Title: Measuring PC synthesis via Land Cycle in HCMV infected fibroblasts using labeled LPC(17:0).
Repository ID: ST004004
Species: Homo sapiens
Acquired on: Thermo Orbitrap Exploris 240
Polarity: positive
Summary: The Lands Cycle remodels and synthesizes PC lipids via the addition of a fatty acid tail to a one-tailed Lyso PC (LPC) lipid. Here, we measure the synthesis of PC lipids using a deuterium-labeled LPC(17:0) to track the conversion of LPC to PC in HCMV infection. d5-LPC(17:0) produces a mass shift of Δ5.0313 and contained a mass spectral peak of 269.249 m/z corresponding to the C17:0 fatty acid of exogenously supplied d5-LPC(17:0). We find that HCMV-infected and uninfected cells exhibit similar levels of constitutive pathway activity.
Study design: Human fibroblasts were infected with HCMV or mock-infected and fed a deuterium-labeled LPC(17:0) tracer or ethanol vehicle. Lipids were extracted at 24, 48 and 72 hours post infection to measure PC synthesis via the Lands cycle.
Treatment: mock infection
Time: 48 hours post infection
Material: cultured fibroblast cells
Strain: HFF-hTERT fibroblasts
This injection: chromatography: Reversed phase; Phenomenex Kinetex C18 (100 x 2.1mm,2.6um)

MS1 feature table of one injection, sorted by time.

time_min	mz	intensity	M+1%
1.51	1311.097	7.2e4	-
1.51	948.884	6.9e4	-
1.51	1063.840	6.7e4	-
1.51	1425.978	6.7e4	-
1.51	1213.692	6.6e4	-
1.51	1282.252	6.5e4	-
1.51	1036.336	6.4e4	-
1.51	1070.238	6.2e4	-
1.51	1296.674	6.2e4	85
1.51	893.403	5.7e4	-
1.51	228.966	5.1e4	-
1.51	526.316	4.9e4	-
1.52	956.317	4.1e5	-
1.52	842.397	3.6e5	-
1.52	764.617	2.1e5	-
1.52	1299.115	1.8e5	-
1.52	1012.278	1.5e5	-
1.52	1309.100	1.4e5	-
1.52	1276.335	1.2e5	-
1.52	1370.017	1.1e5	-
1.52	1271.379	9.5e4	-
1.52	670.519	8.3e4	-
1.52	1268.421	7.3e4	-
1.52	988.292	7.2e4	65
1.52	1362.028	6.7e4	-
1.52	777.967	6.3e4	-
1.52	1210.215	4.9e4	-
1.54	606.569	3.7e5	-
1.54	666.525	3.3e5	-
1.54	1293.198	2.6e5	-
1.54	353.222	1.9e5	-
1.54	1134.187	1.9e5	-
1.54	291.002	1.4e5	-
1.54	752.464	1.3e5	-
1.54	1364.026	1.1e5	63
1.54	814.416	1.0e5	-
1.54	964.305	9.7e4	-
1.54	1372.014	9.4e4	-
1.54	612.560	8.2e4	-
1.54	790.473	8.0e4	-
1.54	790.429	7.6e4	-
1.54	794.467	7.6e4	-
1.54	779.446	7.0e4	-
1.54	1423.981	6.8e4	-
1.54	771.495	6.7e4	-
1.54	1297.118	6.6e4	-
1.54	1479.943	6.6e4	-
1.54	1138.181	6.1e4	-
1.54	1287.206	6.0e4	-
1.54	966.302	5.0e4	-
1.55	664.528	3.3e5	-
1.55	492.649	1.8e5	-
1.55	1314.056	1.8e5	-
1.55	1020.267	1.8e5	-
1.55	894.364	1.2e5	-
1.55	1072.234	1.1e5	-
1.55	954.838	1.0e5	-
1.55	276.986	1.0e5	-
1.55	906.346	9.8e4	-
1.55	953.359	9.5e4	-
1.55	948.403	8.2e4	-
1.55	556.642	6.6e4	-
1.55	327.201	6.1e4	-
1.56	1130.193	9.8e4	-
1.56	869.379	9.6e4	79
1.56	262.970	6.8e4	-
1.56	1301.186	6.5e4	-
1.56	243.016	5.0e4	-
1.56	285.131	5.0e4	-
1.58	254.824	1.0e5	-
1.58	792.470	1.0e5	-
1.58	802.499	8.7e4	-
1.58	1659.810	8.4e4	-
1.58	779.964	8.0e4	-
1.58	810.531	6.2e4	-
1.58	734.512	5.0e4	-
1.59	520.169	2.1e5	-
1.59	305.017	1.7e5	-
1.59	370.295	1.5e5	-
1.59	216.923	8.7e4	-
1.59	226.951	6.0e4	-
1.59	283.175	5.4e4	-
1.59	244.101	5.4e4	-
1.59	762.601	5.1e4	-
1.60	229.105	2.5e5	-
1.60	217.019	1.4e5	-
1.60	287.146	1.2e5	-
1.60	245.097	1.0e5	-
1.60	370.259	8.5e4	-
1.60	372.274	8.2e4	-
1.60	309.127	7.3e4	-
1.60	345.188	6.5e4	-
1.60	744.541	5.8e4	-
1.60	956.835	5.7e4	-
1.60	388.254	5.1e4	-
1.60	616.598	4.9e4	-
1.62	367.132	2.7e5	-
1.62	257.099	9.6e4	-
1.62	413.266	9.0e4	-
1.62	217.107	7.6e4	-
1.62	674.556	5.5e4	-
1.62	1128.196	5.4e4	-
1.62	684.585	5.4e4	-
1.63	201.090	1.0e5	-
1.63	239.089	9.4e4	-
1.63	521.172	7.5e4	-
1.63	702.646	6.5e4	-
1.63	335.125	5.3e4	-
1.63	238.141	5.2e4	-
1.63	387.293	5.1e4	-
1.65	259.132	1.3e5	-
1.65	237.110	7.7e4	-
1.65	1487.931	6.4e4	-
1.65	316.178	6.1e4	-
1.65	694.614	5.9e4	-
1.65	203.004	5.6e4	-
1.66	329.193	7.5e4	-
1.66	357.088	6.7e4	-
1.66	740.547	5.8e4	-
1.67	271.151	6.8e4	-
1.67	223.094	6.5e4	-
1.67	692.617	5.3e4	-
1.67	754.569	5.1e4	-
1.67	558.639	5.0e4	-
1.69	231.035	2.7e5	-
1.69	213.025	1.2e5	-
1.69	800.502	6.6e4	-
1.69	798.505	5.6e4	-
1.69	704.643	5.5e4	-
1.69	251.089	5.4e4	-
1.69	644.687	4.9e4	-
1.70	309.227	4.9e5	-
1.70	367.269	3.1e5	-
1.70	235.094	2.7e5	-
1.70	317.174	2.4e5	-
1.70	386.290	2.0e5	-
1.70	315.178	1.8e5	21
1.70	389.251	1.7e5	-
1.70	257.136	1.3e5	-
1.70	423.214	1.0e5	-
1.70	277.180	6.9e4	-
1.70	281.174	6.8e4	-
1.70	425.215	5.6e4	-
1.70	773.566	5.4e4	-
1.70	354.226	5.3e4	-
1.70	440.725	4.9e4	-
1.71	233.078	1.1e5	-
1.71	431.095	1.1e5	-
1.71	267.176	8.1e4	-
1.71	211.094	7.5e4	-
1.71	359.204	7.1e4	-
1.71	606.291	5.0e4	-
1.73	226.180	1.8e5	-
1.73	252.157	1.7e5	-
1.73	245.051	1.3e5	-
1.73	209.078	7.1e4	-
1.73	239.125	6.9e4	-
1.73	295.151	6.2e4	-
1.73	221.117	5.7e4	-
1.73	243.120	5.0e4	-
1.74	384.296	2.5e5	23
1.74	253.105	7.9e4	-
1.76	266.173	5.7e5	-
1.76	281.048	9.9e4	-
1.76	227.125	7.3e4	-
1.76	798.415	7.0e4	-
1.76	373.220	5.7e4	-
1.76	368.135	5.3e4	-
1.76	267.033	5.2e4	-
1.77	447.293	1.7e5	-
1.77	225.110	1.2e5	-
1.77	245.078	6.9e4	-
1.78	269.136	8.7e4	-
1.78	241.105	8.6e4	-
1.78	248.955	6.2e4	-
1.78	217.081	5.9e4	-
1.78	227.040	5.3e4	-
1.80	425.311	2.9e5	-
1.80	310.230	9.8e4	-
1.80	255.120	8.6e4	-
1.80	381.167	6.1e4	-
1.80	250.178	5.4e4	-
1.80	251.164	5.0e4	-
1.81	261.110	1.5e5	-
1.81	368.272	9.8e4	-
1.81	483.272	6.8e4	-
1.82	443.341	3.3e5	13
1.82	281.136	5.3e4	-
1.82	277.141	5.0e4	-
1.84	282.204	6.9e4	-
1.84	486.364	5.6e4	-
1.84	353.116	5.6e4	-
1.85	319.151	1.5e5	-
1.85	265.141	9.6e4	-
1.85	333.049	6.8e4	-
1.85	796.418	5.1e4	-
1.87	505.335	7.8e4	-
1.87	207.174	6.8e4	-
1.87	426.314	6.3e4	-
1.88	440.212	4.3e5	35
1.88	441.225	1.6e5	-
1.88	483.353	1.3e5	-
1.88	319.033	6.5e4	-
1.88	823.314	6.4e4	-
1.88	247.107	5.1e4	-
1.89	317.136	1.3e5	-
1.89	337.162	7.9e4	-
1.89	223.130	7.5e4	-
1.89	265.178	6.0e4	-
1.89	361.199	5.5e4	-
1.91	327.141	1.5e5	-
1.91	253.141	6.7e4	-
1.91	345.204	6.2e4	-
1.91	311.219	5.5e4	-
1.92	274.274	1.8e5	-
1.92	489.225	9.2e4	-
1.92	251.125	8.9e4	-
1.92	819.362	8.8e4	-
1.92	605.327	7.6e4	50
1.92	299.162	6.2e4	-
1.92	267.157	4.9e4	-
1.93	265.180	1.5e5	-
1.93	277.180	1.4e5	-
1.93	764.617	1.3e5	-
1.93	311.185	1.2e5	16
1.93	209.117	1.2e5	-
1.93	221.117	1.1e5	-
1.93	277.143	9.4e4	-
1.93	281.102	8.4e4	-
1.93	333.167	7.3e4	-
1.93	660.508	7.2e4	-
1.93	368.264	6.8e4	-
1.93	351.238	6.6e4	-
1.93	206.131	6.1e4	-
1.93	209.154	5.4e4	-
1.93	221.154	5.0e4	-
1.93	269.175	5.0e4	-
1.93	207.138	4.9e4	-
1.95	762.620	1.0e5	-
1.95	484.269	9.7e4	34
1.95	218.154	9.7e4	-
1.95	255.159	9.0e4	-
1.95	757.664	8.7e4	-
1.95	342.191	8.4e4	-
1.95	752.709	8.0e4	-
1.95	281.175	7.1e4	-
1.95	267.195	6.9e4	-
1.95	360.202	6.7e4	-
1.95	295.190	6.3e4	-
1.95	754.706	6.1e4	-
1.95	750.712	6.0e4	-
1.95	297.170	5.7e4	-
1.95	716.469	5.6e4	-
1.95	233.154	5.3e4	-
1.95	776.425	4.9e4	-
1.96	658.511	8.1e4	-
1.96	370.741	5.6e4	-
1.96	602.550	5.4e4	-
1.96	387.180	4.9e4	-
1.97	760.623	1.0e5	-
1.97	542.594	7.2e4	-
1.97	426.677	6.1e4	-
1.97	720.463	5.5e4	-
1.97	766.614	5.5e4	-
1.97	540.597	5.0e4	-
1.99	267.123	3.4e5	-
1.99	559.424	3.1e5	24
1.99	818.358	1.9e5	-
1.99	323.185	1.2e5	-
1.99	285.133	9.6e4	-
1.99	414.285	8.8e4	-
1.99	439.285	8.3e4	-
1.99	484.288	7.3e4	-
1.99	308.762	7.0e4	-
1.99	209.060	6.3e4	-
1.99	718.466	6.3e4	-
2.00	440.281	3.0e5	25
2.00	419.240	2.5e5	25
2.00	341.196	1.4e5	-
2.00	247.169	6.5e4	-
2.02	484.635	6.6e4	-
2.02	600.552	6.3e4	-
2.02	413.217	6.1e4	-
2.03	268.126	5.1e4	-
2.04	265.180	8.3e4	-
2.06	305.211	6.0e4	-
2.07	368.718	6.5e4	-
2.07	424.680	5.2e4	-
2.08	366.721	6.6e4	-
2.10	267.195	5.7e4	-
2.11	541.394	9.2e4	31
2.11	249.185	6.4e4	-
2.11	329.005	5.0e4	-
2.14	445.237	6.7e4	-
2.18	210.193	8.5e4	-
2.22	209.190	5.5e5	-
2.26	249.182	2.5e5	19
2.28	409.237	7.6e4	-
2.30	577.134	6.1e4	-
2.32	674.504	4.7e5	41
2.32	594.161	1.4e5	35
2.32	322.180	9.7e4	-
2.32	556.275	8.0e4	-
2.32	431.219	7.0e4	30
2.32	294.185	5.8e4	-
2.32	285.094	5.8e4	-
2.36	277.180	6.2e4	-
2.43	251.201	6.9e4	-
2.45	241.158	5.6e4	-
2.47	273.091	2.0e5	23
2.50	277.180	1.0e5	-
2.51	484.254	3.5e5	34
2.55	277.180	1.1e5	-
2.56	732.546	2.0e5	42
2.56	395.207	5.6e4	26
2.58	299.162	5.7e4	-
2.67	277.180	1.0e5	25
2.70	221.117	9.6e4	-
2.71	390.170	1.1e5	-
2.73	287.200	6.5e4	-
2.73	209.117	6.1e4	19
2.76	289.216	6.4e4	-
2.82	790.588	1.0e5	-
2.88	237.185	9.0e4	-
2.91	201.204	6.3e4	-
2.91	315.195	4.9e4	-
2.95	200.201	3.3e5	-
2.96	516.243	2.6e5	-
3.00	332.331	5.7e4	-
3.07	345.185	2.1e5	25
3.13	517.247	1.1e5	-
3.13	708.489	6.4e4	-
3.14	664.463	7.8e4	-
3.22	620.437	6.1e4	-
3.24	399.251	2.0e5	20
3.25	301.141	9.2e4	-
3.26	752.515	5.1e4	-
3.30	576.411	6.0e4	37
3.30	293.208	5.5e4	-
3.32	468.308	5.9e4	-
3.40	282.279	6.4e4	-
3.43	209.117	7.7e4	-
3.50	542.324	5.8e4	-
3.59	500.277	9.1e4	-
3.93	528.272	6.9e4	-
4.00	291.232	5.4e4	-
4.03	329.211	2.7e5	29
4.03	494.324	2.0e5	33
4.04	302.305	5.3e4	-
4.06	570.319	7.2e4	-
4.07	403.233	7.4e4	-
4.09	425.215	7.3e4	38
4.10	293.209	5.0e4	-
4.14	504.299	5.7e4	-
4.21	385.274	2.0e5	-
4.21	522.319	1.7e5	-
4.22	614.244	6.0e4	-
4.24	361.274	2.9e5	27
4.24	525.278	1.8e5	15
4.24	225.221	5.2e4	-
4.25	526.293	6.2e5	32
4.25	570.256	1.4e5	40
4.25	482.324	7.4e4	-
4.26	544.340	7.0e5	29
4.26	546.257	3.7e5	32
4.26	548.275	3.1e5	36
4.26	634.452	5.5e4	-
4.28	568.340	1.7e5	38
4.28	520.340	1.3e5	34
4.28	372.159	1.2e5	-
4.28	386.277	6.5e4	-
4.29	524.275	6.6e5	-
4.29	553.273	9.8e4	-
4.29	608.227	7.0e4	-
4.29	321.240	6.4e4	-
4.30	323.256	5.0e4	-
4.32	540.240	5.7e4	-
4.33	644.494	6.3e4	-
4.35	598.251	1.1e5	-
4.35	575.255	7.4e4	-
4.35	600.468	6.4e4	-
4.36	390.170	7.4e4	-
4.37	572.334	6.8e5	31
4.37	596.334	1.4e5	43
4.37	556.442	8.4e4	51
4.37	571.359	5.8e4	-
4.39	315.174	5.5e5	-
4.39	554.287	3.8e5	39
4.39	400.342	1.5e5	24
4.39	548.335	1.2e5	-
4.39	529.312	1.1e5	-
4.39	508.340	7.3e4	-
4.40	552.270	3.5e5	-
4.40	228.232	3.0e5	14
4.40	389.269	1.9e5	-
4.40	311.179	1.3e5	-
4.40	512.416	7.9e4	-
4.41	574.251	2.6e5	-
4.41	576.269	1.7e5	28
4.41	337.156	6.8e4	-
